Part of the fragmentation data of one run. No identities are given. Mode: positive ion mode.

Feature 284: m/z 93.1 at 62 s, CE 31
57.1:7 75.2:100

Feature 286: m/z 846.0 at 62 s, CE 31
324.9:19 385.0:9 486.3:74 504.7:11 521.2:21 537.1:19 648.7:46 666.3:46 666.9:6 727.2:22 810.5:16 828.9:100

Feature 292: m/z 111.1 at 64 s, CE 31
55.1:7 67.1:12 68.3:14 69.2:49 70.2:4 82.4:11 83.1:71 84.2:11 91.5:6 93.2:100 94.2:7 95.0:3 103.1:7 111.1:11

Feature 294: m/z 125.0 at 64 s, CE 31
67.2:4 68.1:8 69.1:14 79.1:12 81.1:33 82.2:7 83.2:15 84.1:6 96.1:14 97.2:56 98.2:4 106.0:15 107.1:100 108.1:15 117.3:4 125.1:11

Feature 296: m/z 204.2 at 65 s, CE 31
60.1:14 85.1:100 100.1:3 144.1:5 145.0:84 185.1:4 186.1:3

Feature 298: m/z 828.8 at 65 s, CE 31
325.1:93 486.8:66 513.9:15 570.9:34 602.6:37 631.4:48 652.2:9 658.7:100 678.2:26 711.1:33 746.4:48 799.1:48 809.0:74 811.3:10

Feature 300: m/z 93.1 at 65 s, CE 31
57.1:14 75.1:100

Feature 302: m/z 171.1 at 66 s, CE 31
124.1:100 125.1:8 153.0:30

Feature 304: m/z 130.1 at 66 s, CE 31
84.1:100

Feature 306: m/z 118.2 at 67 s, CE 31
72.1:100 100.1:13

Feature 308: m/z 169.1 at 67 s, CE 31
123.4:4 124.1:56 126.1:5 141.1:100 142.1:6 151.0:14 152.0:29 153.0:21 169.1:4

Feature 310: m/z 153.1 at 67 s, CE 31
107.1:24 136.1:100

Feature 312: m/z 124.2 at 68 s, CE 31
57.3:1 79.1:3 80.3:5 81.1:3 82.1:2 95.2:1 106.1:4 107.1:2 124.0:100

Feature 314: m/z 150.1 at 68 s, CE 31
104.1:31 133.0:100

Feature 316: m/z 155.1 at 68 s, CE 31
107.1:8 108.1:27 109.2:26 137.0:100 138.1:86

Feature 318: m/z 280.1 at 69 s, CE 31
262.1:100

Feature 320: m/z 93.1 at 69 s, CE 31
57.1:8 75.2:100

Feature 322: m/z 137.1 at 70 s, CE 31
65.1:8 73.1:9 81.2:12 90.0:11 94.2:4 95.2:20 99.5:5 100.2:6 108.1:10 109.1:9 110.0:4 118.0:4 119.1:100 137.1:87

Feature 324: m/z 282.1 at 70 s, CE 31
150.1:77 263.1:100 264.1:18

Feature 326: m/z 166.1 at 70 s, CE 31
120.1:4 148.9:100

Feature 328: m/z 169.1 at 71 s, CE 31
107.1:7 109.2:3 123.2:14 141.0:69 142.1:3 151.0:100 152.0:14

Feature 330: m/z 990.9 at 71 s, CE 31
486.5:54 648.5:100 828.5:37 829.5:99

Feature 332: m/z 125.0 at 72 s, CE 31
57.2:6 58.1:3 68.1:11 69.1:12 79.2:7 81.1:24 82.1:19 83.2:12 96.1:11 97.1:36 106.0:10 107.1:100 108.2:8 125.2:9

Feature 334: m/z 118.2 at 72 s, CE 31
72.1:100

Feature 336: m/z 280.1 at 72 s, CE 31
262.2:100

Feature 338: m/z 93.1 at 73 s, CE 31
57.1:8 75.2:100

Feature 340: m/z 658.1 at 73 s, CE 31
455.2:40 473.4:25 480.7:100 502.8:30 532.3:20 537.6:25 544.1:41 556.9:63 608.3:18 639.7:25 640.6:48

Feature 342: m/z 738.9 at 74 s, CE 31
217.7:20 284.3:63 367.6:12 503.2:32 556.3:16 559.2:34 573.2:99 576.1:92 647.4:10 654.2:19 658.5:62 677.6:87 683.2:100 707.0:64 718.9:14 721.3:13 738.7:40

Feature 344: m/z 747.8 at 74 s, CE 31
246.1:12 275.4:24 289.4:10 299.0:8 373.1:22 380.6:11 487.3:6 491.1:7 515.2:14 584.4:19 586.1:25 626.8:25 675.2:100 728.4:16

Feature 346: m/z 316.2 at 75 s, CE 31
119.1:3 137.1:100 154.0:96 298.1:13

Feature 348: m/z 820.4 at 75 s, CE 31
304.2:27 325.1:14 331.5:28 409.8:30 410.6:13 415.7:11 515.7:10 565.4:34 591.1:35 647.7:47 648.9:100 656.7:34 657.9:51 677.6:55 729.9:18 735.0:38 736.2:17 737.5:45 755.2:15 758.7:17 767.6:12 770.8:83

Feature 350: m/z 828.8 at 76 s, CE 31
284.3:4 324.9:40 383.6:10 421.8:6 486.6:100 487.3:6 506.2:4 563.9:5 585.6:7 613.4:4 648.4:66 649.2:44 738.3:28 770.1:8 773.7:10 810.8:49 816.9:3

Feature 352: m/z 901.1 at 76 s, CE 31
288.7:42 486.0:16 488.4:20 524.6:13 536.8:25 571.3:27 599.5:26 608.9:32 612.3:20 648.5:45 654.4:18 727.7:10 737.1:100 748.4:31 810.3:18 839.3:23 847.2:20 851.4:64

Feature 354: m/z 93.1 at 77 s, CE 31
57.1:11 75.0:100

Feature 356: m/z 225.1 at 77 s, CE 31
208.2:100

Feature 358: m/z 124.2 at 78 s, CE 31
107.2:100

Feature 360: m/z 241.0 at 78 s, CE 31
84.1:22 98.2:4 128.2:28 144.1:15 168.1:4 196.1:100 197.1:6 213.2:5 223.1:6 224.2:11 241.2:5

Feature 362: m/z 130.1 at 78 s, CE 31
84.1:100

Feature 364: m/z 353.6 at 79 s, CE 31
110.0:11 129.2:7 156.1:100 221.0:8 222.1:11 225.1:14 255.1:7 260.9:8 282.2:7 294.3:7 308.1:20 309.5:9 316.3:8 318.4:7 325.3:11 333.2:6 335.3:31 336.3:64 337.1:8 343.4:20 344.3:22 345.3:10

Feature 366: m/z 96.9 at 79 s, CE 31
55.1:29 67.3:4 68.2:8 69.1:81 79.1:100

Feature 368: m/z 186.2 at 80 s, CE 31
140.2:24 168.4:9 169.1:100

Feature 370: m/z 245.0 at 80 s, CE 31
113.1:100

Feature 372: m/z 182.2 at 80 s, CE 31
136.1:25 165.0:100

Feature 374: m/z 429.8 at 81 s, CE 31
140.1:19 162.0:9 165.1:9 168.3:7 169.2:14 182.1:38 184.1:8 185.1:71 186.2:100 223.2:30 231.0:13 238.2:8 240.1:14 249.1:13 294.0:19 337.3:6 341.1:28 411.1:33 412.4:24 413.1:59 420.0:8 423.2:12

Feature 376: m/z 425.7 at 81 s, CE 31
136.1:12 156.1:10 165.2:17 182.1:100 204.1:6 223.2:18 224.3:16 241.2:7 294.0:7 304.2:6 318.2:10 338.6:9 378.1:9 379.1:12 380.2:7 381.2:10 397.1:7 401.9:15 404.0:20 406.9:47 408.1:43 413.2:15

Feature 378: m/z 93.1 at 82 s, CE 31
57.1:11 75.1:100

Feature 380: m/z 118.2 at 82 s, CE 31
72.1:19 76.1:4 100.1:100

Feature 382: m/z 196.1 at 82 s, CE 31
164.0:4 178.0:100 179.1:7 196.1:29

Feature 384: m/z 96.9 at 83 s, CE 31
55.1:13 67.0:5 68.6:6 69.2:59 79.1:100 97.1:7

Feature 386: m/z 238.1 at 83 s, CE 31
178.1:5 192.1:9 194.1:25 220.1:100 221.1:11

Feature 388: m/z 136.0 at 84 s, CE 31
89.1:13 93.2:3 107.1:10 119.0:100

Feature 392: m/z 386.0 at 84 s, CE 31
134.1:5 250.1:100

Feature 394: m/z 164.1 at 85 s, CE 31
89.1:30 101.2:6 105.1:6 107.0:100 108.2:10 117.1:9 118.1:31 119.1:10 120.0:4 121.2:5 131.4:12 132.0:77 133.9:70 135.2:8 136.1:5 137.1:38 145.1:26 146.1:22 147.1:19 149.1:6 149.9:6 164.1:28

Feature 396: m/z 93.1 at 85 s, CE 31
57.1:11 75.0:100

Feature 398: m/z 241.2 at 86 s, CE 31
84.1:23 98.1:4 128.1:32 144.1:16 168.2:4 196.1:100 197.1:11 213.1:6 222.1:5 223.1:5 241.2:6

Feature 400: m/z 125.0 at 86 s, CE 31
57.1:6 68.1:8 69.1:26 81.2:19 82.2:18 83.1:7 96.1:13 97.2:28 106.1:10 107.1:100 108.1:10 125.2:11

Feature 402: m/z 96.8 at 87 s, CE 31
55.2:18 68.6:4 69.2:58 76.1:10 76.8:3 79.1:100 88.2:5 97.1:9

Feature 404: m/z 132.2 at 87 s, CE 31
86.1:100

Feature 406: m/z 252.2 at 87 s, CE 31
130.1:6 136.1:5 162.2:4 206.1:7 220.7:17 229.2:100 234.1:13 243.6:15

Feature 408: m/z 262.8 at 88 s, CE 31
86.1:5 131.3:15 132.2:100 173.1:22 173.8:5 187.0:22 188.2:10 189.1:5 202.0:6 203.2:6 207.8:5 216.1:59 217.0:31 218.1:5 230.9:81 234.2:18 235.2:13 236.2:17 244.1:53 245.2:51 246.2:13 249.0:24

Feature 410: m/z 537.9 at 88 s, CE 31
245.1:100 406.2:10 406.9:35 529.1:14

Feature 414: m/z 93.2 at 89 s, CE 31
57.2:8 75.2:100

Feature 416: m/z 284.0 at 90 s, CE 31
152.1:100

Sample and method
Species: Rattus norvegicus
MS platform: Thermo Q Exactive Orbitrap
Material: brain tissue
Method: positive mode, reversed phase C18-PFP
This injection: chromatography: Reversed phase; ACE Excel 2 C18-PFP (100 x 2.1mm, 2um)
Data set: Cocaine administration and withdrawal
Accession: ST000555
